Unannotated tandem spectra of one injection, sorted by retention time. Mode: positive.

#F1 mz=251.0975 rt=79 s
- 235.9486 : 6
- 234.9516 : 100
- 234.1360 : 5
- 216.9426 : 8
- 208.9262 : 7
- 206.0820 : 5
- 202.0536 : 5
- 201.0078 : 8
- 199.9359 : 6
- 198.9293 : 24
- 194.9359 : 8
- 190.0940 : 5
- 187.0242 : 5
- 184.8908 : 7
- 179.0863 : 5
- 178.0879 : 5
- 177.0335 : 5
- 166.0162 : 5
- 123.0980 : 7
- 116.9337 : 5
- 115.0558 : 8
- 93.0494 : 5
- 81.9660 : 6

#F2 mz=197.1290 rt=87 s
- 194.9922 : 6
- 192.9834 : 17
- 190.9693 : 6
- 189.9925 : 6
- 188.9709 : 7
- 176.9799 : 16
- 174.9747 : 100
- 170.9663 : 5
- 162.9357 : 8
- 157.9019 : 5
- 156.9722 : 6
- 152.0757 : 7
- 151.0890 : 6
- 149.0093 : 6
- 139.9566 : 7
- 138.9521 : 10
- 136.9413 : 6
- 136.0786 : 6
- 126.0603 : 8
- 124.1213 : 7
- 122.0649 : 6
- 110.0779 : 7
- 107.0527 : 6
- 104.0653 : 6
- 103.0569 : 11
- 96.0464 : 7
- 95.0676 : 7
- 84.0867 : 7

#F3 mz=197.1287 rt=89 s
- 194.9993 : 13
- 192.9837 : 7
- 188.9757 : 27
- 176.9800 : 17
- 175.9727 : 16
- 174.9734 : 100
- 169.9498 : 7
- 168.0461 : 6
- 167.9581 : 7
- 167.0296 : 7
- 162.1004 : 7
- 158.9775 : 17
- 156.9745 : 8
- 152.0783 : 6
- 151.0688 : 6
- 149.0633 : 7
- 149.0155 : 6
- 138.9557 : 16
- 138.0892 : 6
- 137.0780 : 6
- 133.0433 : 7
- 132.0565 : 8
- 128.9910 : 6
- 124.0810 : 6
- 122.0614 : 6
- 116.9350 : 7
- 115.0593 : 7
- 108.0745 : 7
- 106.9940 : 7
- 103.0628 : 7
- 97.9738 : 7
- 94.0335 : 8
- 84.0839 : 8

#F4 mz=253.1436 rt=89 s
- 236.9544 : 16
- 234.9533 : 100
- 221.9419 : 7
- 216.9371 : 19
- 206.1543 : 6
- 205.9584 : 6
- 200.9284 : 9
- 198.9290 : 29
- 167.9157 : 6
- 152.0889 : 6
- 143.0286 : 6
- 139.0684 : 7
- 138.9841 : 6
- 135.0956 : 6
- 123.0752 : 6
- 121.0333 : 6
- 120.0684 : 6
- 116.9378 : 8
- 110.0699 : 5
- 106.0681 : 8
- 96.0903 : 7
- 94.0676 : 6
- 89.0873 : 6

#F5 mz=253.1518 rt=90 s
- 251.0269 : 5
- 242.0241 : 5
- 236.9474 : 12
- 235.9540 : 7
- 234.9508 : 100
- 216.9389 : 23
- 212.9242 : 6
- 208.9288 : 6
- 205.0058 : 5
- 203.9324 : 4
- 200.9239 : 10
- 198.9274 : 18
- 186.9356 : 5
- 180.9207 : 5
- 177.0697 : 5
- 174.9917 : 5
- 172.0791 : 6
- 166.9632 : 5
- 153.1100 : 5
- 146.0979 : 5
- 139.0534 : 5
- 136.0729 : 6
- 131.0764 : 5
- 128.0551 : 5
- 121.0370 : 4
- 110.0755 : 4
- 107.0524 : 9
- 102.0539 : 7
- 83.9854 : 5

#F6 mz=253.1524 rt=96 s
- 236.9501 : 13
- 235.9503 : 10
- 234.9510 : 100
- 225.0459 : 5
- 216.9393 : 12
- 216.9015 : 6
- 209.9185 : 6
- 208.9233 : 7
- 205.9500 : 5
- 200.9275 : 8
- 199.9277 : 13
- 198.9319 : 41
- 192.0908 : 6
- 186.0912 : 6
- 184.9692 : 13
- 180.9237 : 7
- 180.1114 : 5
- 176.8927 : 9
- 176.0293 : 6
- 174.9785 : 6
- 166.0243 : 5
- 163.9970 : 6
- 163.0821 : 5
- 139.0071 : 6
- 122.0710 : 7
- 96.0488 : 5
- 84.9660 : 6

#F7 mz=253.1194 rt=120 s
- 248.9401 : 5
- 241.0076 : 4
- 236.9400 : 7
- 235.9486 : 6
- 234.9512 : 100
- 228.0184 : 5
- 216.9465 : 7
- 213.0052 : 4
- 210.0411 : 6
- 204.0210 : 7
- 203.0651 : 5
- 201.0043 : 4
- 198.9268 : 16
- 186.9571 : 4
- 181.0412 : 4
- 174.9843 : 10
- 163.0305 : 4
- 163.0121 : 5
- 158.9090 : 5
- 156.9775 : 5
- 144.0849 : 7
- 134.9424 : 4
- 130.0715 : 6
- 123.0440 : 4
- 116.0506 : 4
- 109.9975 : 4
- 108.0514 : 5
- 105.0711 : 4
- 84.0914 : 4

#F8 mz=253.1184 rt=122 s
- 248.9445 : 8
- 236.9574 : 14
- 234.9528 : 100
- 228.0340 : 5
- 224.9340 : 6
- 219.0217 : 7
- 216.9401 : 14
- 214.9064 : 6
- 208.9274 : 10
- 200.9992 : 5
- 200.9249 : 15
- 199.9323 : 10
- 198.9286 : 18
- 192.0657 : 6
- 181.0431 : 7
- 180.9215 : 10
- 174.9876 : 9
- 172.9076 : 7
- 168.9491 : 8
- 163.0303 : 7
- 159.0222 : 7
- 132.0802 : 6
- 108.0820 : 7
- 107.0493 : 5
- 106.0683 : 6
- 96.9858 : 6

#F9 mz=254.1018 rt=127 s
- 237.0712 : 4
- 236.9485 : 9
- 235.9542 : 8
- 234.9529 : 100
- 218.9472 : 5
- 216.9424 : 17
- 214.9434 : 4
- 210.1646 : 4
- 204.9443 : 5
- 198.9273 : 19
- 198.1068 : 5
- 194.9451 : 4
- 190.1077 : 5
- 180.0672 : 4
- 170.0181 : 4
- 162.0983 : 8
- 162.0496 : 5
- 155.9219 : 4
- 155.0589 : 4
- 149.0667 : 5
- 130.9221 : 4
- 123.0273 : 4
- 120.0813 : 5
- 115.0582 : 4
- 107.0895 : 5
- 97.0717 : 5
- 96.9307 : 4
- 81.0488 : 4

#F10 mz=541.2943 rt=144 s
- 480.4875 : 11
- 442.2759 : 8
- 403.1936 : 8
- 341.1766 : 11
- 329.1831 : 12
- 312.1502 : 16
- 311.1599 : 7
- 296.1476 : 9
- 284.1554 : 9
- 254.1368 : 7
- 254.0978 : 13
- 249.0560 : 11
- 237.1029 : 7
- 235.1149 : 9
- 230.1170 : 12
- 214.1267 : 13
- 213.1228 : 100
- 211.1073 : 12
- 209.0948 : 11
- 201.1280 : 9
- 188.0669 : 7
- 183.1156 : 14
- 182.0786 : 7
- 181.0968 : 9
- 167.0863 : 8
- 165.1052 : 11
- 148.0776 : 15
- 142.0891 : 8
- 139.0829 : 12
- 130.0854 : 7
- 129.0693 : 10
- 116.0766 : 9
- 110.0755 : 22
- 86.0980 : 8
- 84.0906 : 7
- 84.0531 : 8

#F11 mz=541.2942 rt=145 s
- 541.2943 : 10
- 426.2440 : 6
- 341.1777 : 5
- 331.0309 : 6
- 329.1799 : 27
- 326.0614 : 6
- 324.1669 : 6
- 323.1726 : 9
- 313.1577 : 7
- 312.1531 : 23
- 311.1635 : 6
- 286.1580 : 6
- 285.1520 : 7
- 244.1257 : 7
- 230.1135 : 6
- 225.0874 : 6
- 220.1081 : 7
- 214.1275 : 13
- 213.1240 : 100
- 212.0038 : 5
- 211.1009 : 6
- 209.0859 : 8
- 208.1068 : 7
- 201.1246 : 13
- 195.0743 : 10
- 192.0752 : 9
- 184.1019 : 17
- 183.1141 : 19
- 181.0954 : 12
- 180.1141 : 9
- 165.1057 : 29
- 139.0881 : 27
- 138.0591 : 7
- 116.0735 : 23
- 101.0745 : 7
- 100.0803 : 5

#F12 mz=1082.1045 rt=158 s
- 1071.2203 : 3
- 1047.7200 : 3
- 943.9586 : 3
- 876.8596 : 3
- 741.2603 : 3
- 740.8013 : 3
- 724.2316 : 3
- 714.8480 : 3
- 646.2050 : 3
- 636.2070 : 3
- 628.6771 : 3
- 551.2094 : 3
- 515.1133 : 3
- 457.2555 : 3
- 427.7546 : 3
- 395.2206 : 3
- 366.1697 : 5
- 355.0486 : 4
- 353.0830 : 3
- 331.1268 : 3
- 308.1289 : 3
- 231.0900 : 3
- 230.0798 : 3
- 218.1353 : 3
- 189.1011 : 3
- 162.1136 : 11
- 161.1094 : 57
- 157.0666 : 3
- 145.0878 : 9
- 144.0830 : 100
- 116.0575 : 4
- 85.0308 : 3

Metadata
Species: Mus musculus
MS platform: maXis 4G
Time: time point 3
Extract: methanol-water (7:3)
Treatment: glycocholic acid gavage
Material: feces
Dataset: Bile acids gavage experiment
